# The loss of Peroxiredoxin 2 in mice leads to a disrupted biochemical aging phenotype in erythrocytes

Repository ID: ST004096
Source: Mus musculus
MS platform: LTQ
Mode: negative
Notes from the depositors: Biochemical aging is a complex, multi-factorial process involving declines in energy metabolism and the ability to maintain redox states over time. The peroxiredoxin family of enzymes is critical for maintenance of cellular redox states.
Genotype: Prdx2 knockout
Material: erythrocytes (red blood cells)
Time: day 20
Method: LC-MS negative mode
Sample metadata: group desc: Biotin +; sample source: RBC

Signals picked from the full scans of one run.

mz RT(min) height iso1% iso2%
401.5 5.62 2.1e4 - -
377.4 5.62 2.0e4 - -
805.0 5.62 1.9e4 - -
701.7 5.62 1.8e4 - -
528.4 5.62 1.6e4 - -
117.1 5.62 1.5e4 - -
122.2 5.62 1.4e4 - -
318.6 5.63 3.0e7 19 2
317.8 5.63 9.9e6 - -
637.4 5.63 8.4e6 27 6
316.7 5.63 1.0e6 - -
364.3 5.63 3.7e5 20 3
363.5 5.63 1.9e5 - -
379.9 5.63 7.6e4 - -
560.6 5.63 4.3e4 26 -
664.3 5.63 3.6e4 53 -
402.5 5.63 3.3e4 - -
722.3 5.63 2.3e4 55 -
650.5 5.63 2.1e4 33 -
250.9 5.63 1.5e4 - -
338.5 5.63 1.5e4 - -
484.6 5.63 1.4e4 - -
750.6 5.63 1.4e4 69 -
636.5 5.63 2.3e6 - -
635.6 5.63 1.2e6 - -
634.5 5.63 3.4e5 - -
659.9 5.63 5.3e4 - -
532.1 5.63 5.0e4 19 14
378.5 5.63 4.4e4 - -
362.4 5.63 3.7e4 - -
377.7 5.63 2.8e4 - -
504.4 5.63 2.0e4 - -
485.3 5.63 1.8e4 - -
575.1 5.63 1.6e4 - -
315.7 5.64 1.2e5 - -
183.1 5.64 3.0e4 - -
381.2 5.64 2.2e4 - -
501.5 5.64 1.9e4 - -
662.3 5.64 1.5e4 - -
663.4 5.65 2.7e4 - -
857.8 5.65 2.6e4 - -
407.3 5.65 1.5e4 - -
602.1 5.65 2.2e5 31 -
601.2 5.65 8.9e4 - -
858.8 5.65 2.4e4 - -
293.2 5.65 1.6e4 - -
476.3 5.65 1.5e4 - -
283.3 5.66 6.0e6 16 2
566.9 5.66 2.3e5 52 -
255.4 5.66 8.5e4 - -
328.9 5.66 6.9e4 - -
600.4 5.66 2.9e4 - -
885.0 5.66 2.8e4 - -
343.5 5.66 1.9e4 - -
628.9 5.66 1.4e4 - -
222.2 5.67 1.6e4 - -
885.9 5.68 1.7e4 - -
528.3 5.69 2.3e4 - -
453.3 5.70 3.2e4 30 -
514.4 5.70 3.2e4 - -
469.1 5.70 1.9e4 19 -
309.4 5.70 1.7e4 - -
845.3 5.70 1.4e4 - -
496.9 5.71 3.0e4 49 -
496.1 5.71 1.7e4 - -
172.4 5.72 2.8e4 - -
219.2 5.73 1.5e5 17 4
834.4 5.73 9.2e4 45 -
446.4 5.73 4.4e4 - -
355.2 5.73 2.3e4 28 16
106.8 5.74 9.4e4 - -
332.4 5.74 3.5e4 - -
862.2 5.74 1.8e4 - -
334.6 5.75 3.9e4 22 -
478.2 5.75 3.2e4 32 -
333.4 5.75 2.2e4 - -
884.4 5.75 1.9e4 - -
339.4 5.75 2.0e4 - -
528.5 5.76 2.6e4 24 -
293.2 5.76 2.5e4 19 -
447.5 5.76 2.4e4 - -
252.5 5.76 1.4e4 - -
106.0 5.77 2.4e4 - -
528.3 5.77 2.1e4 30 -
876.6 5.77 1.7e4 - -
151.1 5.77 1.6e4 - -
887.1 5.77 1.4e4 - -
406.5 5.77 2.7e4 - -
443.2 5.77 2.1e4 - -
245.3 5.78 3.6e4 26 -
297.3 5.78 2.6e4 24 -
331.3 5.79 1.2e5 - -
445.4 5.79 1.2e5 - -
831.5 5.79 8.1e4 - -
795.2 5.79 2.7e4 - -
329.2 5.79 2.0e4 - -
299.4 5.79 1.7e4 - -
506.3 5.79 1.5e4 - -
738.4 5.80 2.9e4 39 -
710.9 5.81 2.3e4 34 -
478.4 5.82 3.0e4 32 26
761.6 5.82 1.8e4 - -
774.8 5.82 1.6e4 61 -
858.2 5.82 1.4e4 - -
403.4 5.83 7.0e4 43 -
807.4 5.83 3.0e4 - -
649.7 5.83 2.2e4 - -
451.3 5.83 2.1e4 - -
791.5 5.83 1.4e4 - -
794.2 5.84 5.6e4 - -
574.5 5.84 2.8e4 31 16
179.1 5.84 2.5e4 - -
282.5 5.84 1.4e4 - -
808.1 5.85 1.0e5 - -
646.7 5.85 2.0e4 - -
662.7 5.85 1.3e4 - -
874.6 5.86 4.5e4 - -
350.6 5.87 9.4e4 27 8
809.1 5.87 4.2e4 - -
349.6 5.87 2.2e4 - -
647.8 5.87 1.6e4 - -
459.5 5.87 1.6e4 - -
790.5 5.89 2.1e4 - -
518.5 5.90 1.4e4 - -
875.6 5.91 2.8e4 - -
788.5 5.91 2.7e4 - -
406.5 5.91 2.2e4 - -
638.6 5.91 1.4e4 59 -
839.5 5.91 1.4e4 - -
810.4 5.91 2.2e5 51 15
329.0 5.91 1.4e4 - -
311.4 5.92 9.9e4 23 -
346.4 5.92 6.8e4 - -
834.9 5.92 3.6e4 - -
106.1 5.93 2.7e4 - -
166.1 5.93 2.0e4 - -
838.4 5.93 1.9e4 - -
475.4 5.93 1.5e4 - -
250.3 5.93 1.4e4 - -
789.5 5.94 3.3e4 - -
574.5 5.95 1.3e4 44 -
832.6 5.95 6.4e4 - -
654.8 5.96 1.4e4 43 -
833.7 5.97 7.8e4 - -
793.6 5.97 1.5e4 - -
830.9 5.97 1.4e4 - -
807.6 5.97 4.3e4 - -
820.1 5.98 2.5e4 50 -
559.5 5.99 3.1e4 - -
636.8 5.99 2.1e4 - -
339.3 6.00 1.6e4 31 -
480.3 6.00 8.8e4 40 10
556.0 6.00 2.3e4 33 -
555.1 6.00 1.4e4 - -
417.4 6.00 1.3e4 - -
541.7 6.01 3.5e4 33 -
570.0 6.01 2.4e4 35 -
367.4 6.02 2.2e4 - -
638.3 6.02 2.0e4 - -
835.9 6.02 1.9e4 - -
113.1 6.03 2.4e4 - -
405.5 6.03 2.0e4 - -
636.6 6.04 1.4e4 - -
885.5 6.04 9.7e4 56 24
836.3 6.04 2.3e4 45 -
659.6 6.04 1.4e4 - -
345.4 6.05 2.4e5 - -
185.2 6.05 3.6e4 - -
786.4 6.06 2.1e4 - -
135.1 6.07 2.0e4 - -
637.3 6.08 1.6e4 - -
124.1 6.09 5.5e4 - -
396.8 6.09 2.5e4 - -
859.8 6.09 2.4e4 - -
165.1 6.09 3.6e4 - -
372.8 6.09 1.5e4 - -
352.8 6.09 1.4e4 - -
186.1 6.10 5.8e4 20 -
184.1 6.11 3.7e4 - -
648.6 6.11 3.7e4 - -
762.5 6.11 1.6e4 - -
106.2 6.13 4.5e4 - -
834.6 6.14 3.4e4 - -
859.4 6.14 2.4e4 - -
173.0 6.15 7.8e4 - -
873.6 6.16 6.5e4 - -
861.1 6.16 2.2e4 74 -
164.2 6.17 1.6e4 - -
158.4 6.17 1.5e4 - -
860.1 6.19 3.6e4 - -
465.4 6.20 5.7e4 35 9
526.8 6.20 1.5e4 - -
848.1 6.21 1.6e4 51 -
846.2 6.22 3.3e4 57 -
764.5 6.24 6.0e4 40 15
106.0 6.24 2.0e4 - -
763.8 6.25 1.7e4 - -
409.4 6.26 1.4e5 29 7
678.6 6.26 1.7e4 39 -
759.6 6.27 3.6e4 - -
854.3 6.28 2.5e4 46 16
159.1 6.30 3.3e4 - -
228.8 6.30 3.0e4 - -
145.0 6.31 1.5e5 - -
161.1 6.32 1.8e4 - -
190.3 6.37 8.5e4 12 4
189.3 6.37 2.0e4 - -
163.2 6.37 1.5e4 - -
214.2 6.38 8.7e4 11 3
213.2 6.46 6.6e5 - -
254.4 6.46 2.6e5 - -
253.4 6.46 8.1e4 - -
227.2 6.46 2.5e4 - -
252.5 6.46 1.8e4 - -
105.2 6.60 3.2e4 - -
101.2 6.60 2.3e4 - -
103.2 6.60 1.8e4 - -
102.3 6.60 1.6e4 - -
243.3 6.60 1.4e4 - -
158.2 6.71 2.2e4 - -
